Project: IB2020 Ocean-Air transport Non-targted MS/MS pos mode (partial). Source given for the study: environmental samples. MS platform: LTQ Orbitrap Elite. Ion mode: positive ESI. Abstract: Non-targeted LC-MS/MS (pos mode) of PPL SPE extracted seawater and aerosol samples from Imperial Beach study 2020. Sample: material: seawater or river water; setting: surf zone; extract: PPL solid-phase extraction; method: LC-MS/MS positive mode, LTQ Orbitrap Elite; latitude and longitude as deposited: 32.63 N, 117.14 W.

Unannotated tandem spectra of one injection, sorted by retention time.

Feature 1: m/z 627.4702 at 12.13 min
627.4686 999
626.4657 660

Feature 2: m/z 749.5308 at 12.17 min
399.3060 999
749.5266 944
443.3320 719
323.0850 682
279.0590 557
355.2801 397
479.2717 234
235.0331 175
367.1107 140
473.3408 137
435.2455 136
337.2703 135
501.3744 115
400.3090 90
381.2954 76
146.9813 67
444.3376 63
461.2610 61
523.2990 51
417.2367 47
505.2883 46
104.1050 38

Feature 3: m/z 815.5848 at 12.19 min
815.5811 999
615.4037 23
616.4037 6

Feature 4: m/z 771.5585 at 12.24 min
771.5568 999
571.3796 22
104.1063 21
572.3779 7
132.1012 5

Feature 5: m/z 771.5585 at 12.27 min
771.5568 999
571.3763 30
104.1062 24
572.3776 8
132.1015 7

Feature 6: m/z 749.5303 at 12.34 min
749.5241 999
399.3059 598
323.0850 425
443.3320 397
279.0587 351
355.2798 285
469.2752 128
235.0329 112
473.3420 107
479.2727 104
367.1111 96
337.2700 92
435.2464 89
501.3723 83
521.3052 77
381.2962 52
523.2970 45
461.2606 43
400.3116 42
505.2884 37
146.9791 36
417.2352 35

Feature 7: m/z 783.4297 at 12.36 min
555.2178 999
783.4269 455
556.2211 189
270.9845 105
273.1785 74
329.0257 46
288.9953 24

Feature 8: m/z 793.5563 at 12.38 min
793.5521 999
399.3061 732
323.0849 708
443.3321 631
279.0591 522
487.3585 395
367.1108 365
337.2685 124
355.2798 114
479.2740 103
517.3655 83
523.3008 82
461.2626 82
545.4017 76
505.2875 66
381.2935 63
227.1989 62
235.0338 59
435.2449 57
549.3087 52
411.1378 47
425.3235 38

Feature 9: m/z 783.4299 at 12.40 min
555.2180 999
783.4266 448
556.2209 116
273.1790 90
270.9847 90
329.0263 47
227.2004 22
453.2803 22

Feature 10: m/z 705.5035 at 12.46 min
705.5002 999
399.3062 586
355.2801 471
453.2172 286
279.0593 270
579.3571 178
435.2456 159
327.0763 134
235.0333 124
323.0847 107
479.2731 98
337.2696 80
523.2960 71
429.3170 69
457.3491 63
146.9811 50
443.3325 46
417.2332 43
71.0851 37
391.2184 30
461.2589 30
191.0079 25

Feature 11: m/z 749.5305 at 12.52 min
749.5270 999
399.3060 954
323.0848 579
443.3317 552
279.0591 503
355.2803 422
235.0333 220
479.2715 184
435.2455 151
473.3417 145
367.1113 137
501.3756 125
337.2692 99
381.2954 87
523.2968 66
146.9805 63
461.2580 62
487.3569 43
227.1997 42
505.2855 41
417.2345 35
391.2176 31

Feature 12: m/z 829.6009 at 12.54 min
829.5972 999
630.4228 8
117.0777 5
70.9717 5
411.1428 5
247.8759 5
142.9731 5

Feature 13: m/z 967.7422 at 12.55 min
967.7369 999
767.5527 21
912.1339 10
434.9109 9
230.2298 9
512.6217 9
957.3995 9
477.4072 9
546.7646 9
495.4292 9
101.9182 8
73.1066 8
558.4402 8
56.9786 8
50.0715 8

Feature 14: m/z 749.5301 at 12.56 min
749.5269 999
399.3063 907
323.0853 621
443.3321 585
279.0592 473
355.2801 460
479.2721 196
435.2466 191
235.0330 176
473.3416 157
501.3761 133
367.1108 126
337.2699 115
381.2939 85
146.9808 68
523.2968 65
461.2592 50
487.3548 48
417.2353 47
505.2857 44
661.4634 38
567.3220 37

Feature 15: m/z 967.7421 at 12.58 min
967.7365 999
767.5493 18
753.3430 13
710.4557 10
866.7575 9
242.2746 9
485.5631 9
803.0785 9
60.0727 9
181.1830 9
370.7128 9
283.0933 9
126.0950 9
250.3063 8
270.7666 8

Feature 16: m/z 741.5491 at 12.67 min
741.5455 999
541.3685 10

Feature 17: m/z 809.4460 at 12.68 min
555.2183 999
581.2338 953
809.4395 739
270.9847 261
582.2367 193
556.2213 191
329.0264 152
299.1945 142
273.1794 123
323.0861 86
429.3163 80
473.3419 77
517.3683 68
367.1084 49
288.9953 45
385.2922 37
367.2799 34
227.1988 27
535.3000 26
479.2973 24
474.3465 23
455.3317 22

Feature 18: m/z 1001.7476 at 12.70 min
1001.7411 999
701.4778 218
702.4777 102
508.4845 17
438.1008 17
124.0433 15
936.6915 15
417.9875 15
561.9319 14
505.1006 14
479.1577 14
739.1353 14
246.1983 14
300.9985 14
95.9593 14
162.9381 14
127.1200 13
141.9471 12
70.0934 12

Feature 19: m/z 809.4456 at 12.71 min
555.2178 999
581.2335 933
809.4380 821
270.9845 207
582.2371 182
556.2211 174
323.0845 109
273.1788 104
299.1940 104
429.3165 98
329.0258 92
473.3430 75
517.3663 72
288.9953 51
385.2900 50
367.1093 43
367.2807 35
411.3062 30
230.9933 27

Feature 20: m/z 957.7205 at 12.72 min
957.7155 999
657.4513 233
658.4586 66
440.1704 16
604.3679 14
802.6392 13
129.0833 13
344.8995 12
116.9417 12
58.9571 11
79.0215 11
604.4489 11
216.0409 11
242.0460 10
404.0987 10
121.9896 10
70.8998 10
110.0008 10
264.8018 9
63.8952 9

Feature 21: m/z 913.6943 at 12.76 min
913.6904 999
613.4257 376
614.4305 98
205.2513 17
486.2521 14
731.4072 13
232.1956 12
444.7657 12
223.0481 12
508.5977 12
900.0275 11
140.0431 11
132.9397 10
417.0307 10
50.0203 10
308.2828 10
212.0688 10
148.1848 10
84.0285 10
90.9098 10
348.7292 10
361.2400 10

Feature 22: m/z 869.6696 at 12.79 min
869.6649 999
569.3998 586
570.4045 83
593.2596 24
257.2820 22
227.1994 17
160.9515 16
663.1656 16
201.8651 16
555.2144 15
360.9519 15
85.0124 15
761.5556 14
107.1434 14
115.9696 13
79.0058 13
139.8520 13

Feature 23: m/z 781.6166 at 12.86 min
481.3483 999
781.6158 887
555.4001 248
325.2357 59
345.2024 49
85.1010 38
482.3538 26
430.0229 25
227.0289 24
672.8310 24
98.9735 23
336.2749 22
186.1500 21
332.1046 21
230.9938 21
69.0396 21
99.0835 21
172.0220 20
702.8080 20
203.7673 20

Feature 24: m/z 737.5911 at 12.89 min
437.3208 999
737.5889 632
198.9738 112
175.1972 40
294.0657 40
606.0015 39
54.9355 38
50.9452 38
431.0744 38
631.0390 38
469.8436 38
606.8206 38
452.8806 37
112.0091 36
234.8176 35

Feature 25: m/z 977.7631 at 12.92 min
977.7590 999
302.1245 15
358.2637 14
265.7131 14
476.7234 14
689.6909 13
84.0287 13
222.9165 12
703.7637 12
298.0283 12
59.0910 12
61.0378 11
53.9621 11

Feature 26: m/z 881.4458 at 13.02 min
603.2183 999
605.2336 700
270.9845 293
323.0853 285
367.1118 241
487.3582 189
329.0263 174
323.1944 171
443.3318 140
321.1771 127
604.2209 119
531.3864 100
606.2397 88
411.1378 73
288.9956 63
575.4045 56
279.0598 48
399.3062 43
488.3648 35
549.3110 34
381.2978 28
523.2927 27

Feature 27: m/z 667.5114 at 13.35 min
667.5095 999
311.2935 145
312.2971 53
227.2006 8

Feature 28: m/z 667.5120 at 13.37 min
667.5087 999
311.2931 131
312.2966 37
283.2626 8
309.2775 6

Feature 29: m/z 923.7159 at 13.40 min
923.7112 999
227.1997 461
309.2773 329
310.2811 136
228.2030 107
723.5199 24
186.1745 12
254.9915 12
672.5652 12
788.5192 12
382.1579 11
432.0235 11
175.0926 11
208.9302 11
78.9687 11
92.0464 11
588.9821 11
252.8303 11
436.7794 10
61.8932 10
51.9907 10
132.0552 9

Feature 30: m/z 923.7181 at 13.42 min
923.7118 999
227.1996 266
309.2776 239
228.2032 90
310.2811 72
311.2838 24
723.5272 16
229.2047 15
612.3525 14
291.8524 10
747.0987 10
879.6693 10
378.3996 10
164.9624 10
711.4128 10
818.4996 9
300.1739 9
345.9700 9
61.0632 9
98.1263 9
594.1608 9
689.1299 9

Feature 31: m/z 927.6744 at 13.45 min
927.6686 999
337.3095 34
404.0035 15
242.1393 14
882.4291 13
511.1259 13
367.1086 13
386.8779 13
467.4578 13
580.0712 13
471.3764 13
342.2315 13
253.8541 12
57.0486 12
198.8288 12
75.8984 12
624.4770 12
71.9236 11
123.9790 11
85.8666 11
83.9065 11

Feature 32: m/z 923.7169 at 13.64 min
923.7111 999
695.4957 16
723.5171 13
323.0843 13
411.1418 8
487.3627 8
182.1338 7
207.1770 7
732.5785 7
790.2810 7
104.0682 7
472.9722 7
367.1150 7
567.2998 7
658.8086 7
572.1729 7
177.7896 7
161.1009 6
96.9519 6
160.8372 6
208.0749 6
189.9897 6

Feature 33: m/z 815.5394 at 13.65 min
815.5281 999
795.0917 15
89.0592 14
529.9252 14
258.7112 13
137.9058 13
93.9155 13
432.3937 13
158.1647 13
684.8682 13
92.9546 12
111.1152 12
138.0798 11
123.9898 11
68.9214 11
122.1332 11
179.9359 10

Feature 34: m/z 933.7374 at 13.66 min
933.7327 999
418.8189 15
288.3318 14
425.8647 14
195.1659 14
161.1323 14
448.4509 14
78.0617 13
236.0622 13
419.8193 13
84.9119 12
907.9716 12
65.0193 12
126.8444 12

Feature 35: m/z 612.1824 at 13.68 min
357.0663 999
355.0685 623
239.0939 582
91.0568 417
299.0603 391
301.0578 370
356.0690 350
167.0547 285
241.0911 269
285.0081 210
375.0767 210
420.9919 203
240.0946 200
114.0728 178
287.0091 150
300.0608 148
303.0189 136
373.0778 110
305.0173 99
221.0838 96
286.0085 91
149.0444 90

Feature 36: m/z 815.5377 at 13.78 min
815.5301 999
89.0593 24
133.0854 23
187.0338 16
169.0248 14
85.1006 13
776.4935 13
585.5073 12
251.9111 12
563.0247 12
686.1985 12
503.1943 12
732.1165 12
76.9149 11
115.9512 11
701.9136 11
90.0983 11
312.3772 11
60.0023 10
78.0685 10
65.9331 10

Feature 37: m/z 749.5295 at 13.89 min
749.5270 999
399.3063 950
355.2804 584
323.0850 527
279.0596 515
443.3323 471
479.2741 215
435.2449 182
664.4495 182
235.0337 175
367.1118 148
501.3746 136
337.2692 136
473.3437 130
146.9810 93
417.2326 77
505.2856 69
523.2939 60
381.2944 55
567.3233 42
487.3504 36
64.0112 35

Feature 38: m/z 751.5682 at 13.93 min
751.5693 999
198.9738 114
164.9198 29
444.3322 28
580.3587 27
253.8721 26
251.1404 25
610.9180 25
409.7778 24
102.9514 24
324.6694 24
386.6745 23
262.7066 23
398.8295 23
79.9248 22

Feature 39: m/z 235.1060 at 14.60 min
235.1049 999
151.0383 493
111.0529 188
217.1210 46
175.1110 34
217.0847 33
189.1264 29
179.1064 26
207.1002 25
193.0845 23
175.0745 22
189.0898 22
207.0532 22
151.0744 19
131.9736 18
161.0953 17
211.9268 17
217.1586 15
165.0903 15
175.1461 12
207.1361 11
98.0612 11

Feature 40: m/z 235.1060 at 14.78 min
235.1047 999
151.0383 452
111.0531 189
217.1208 48
193.0850 33
217.0848 33
189.0901 33
179.1060 33
175.1104 32
189.1257 28
175.0744 28
207.0522 27
161.0952 27
207.1001 24
193.1205 21
151.0744 18
217.1582 18
175.1475 17
179.0703 16
85.0923 16
147.0793 16
207.1377 16

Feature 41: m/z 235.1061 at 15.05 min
235.1064 999
151.0384 470
111.0531 176
217.1212 44
179.1058 35
189.1270 33
175.0745 31
189.0903 31
175.1111 29
217.0860 28
161.1323 20
193.1218 20
161.0960 19
193.0860 19
133.1008 17
207.1383 16
177.0912 15
147.0806 15
217.1581 15
147.1171 15
151.0757 15
207.1015 14

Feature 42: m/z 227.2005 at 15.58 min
227.2009 999
100.1115 106
209.1644 93
199.1117 19
185.0959 15
182.8412 14
209.1329 14
127.1235 10
123.8624 9
133.0024 9
134.9980 9
100.0362 8
134.1401 8
70.9664 8
87.1187 8
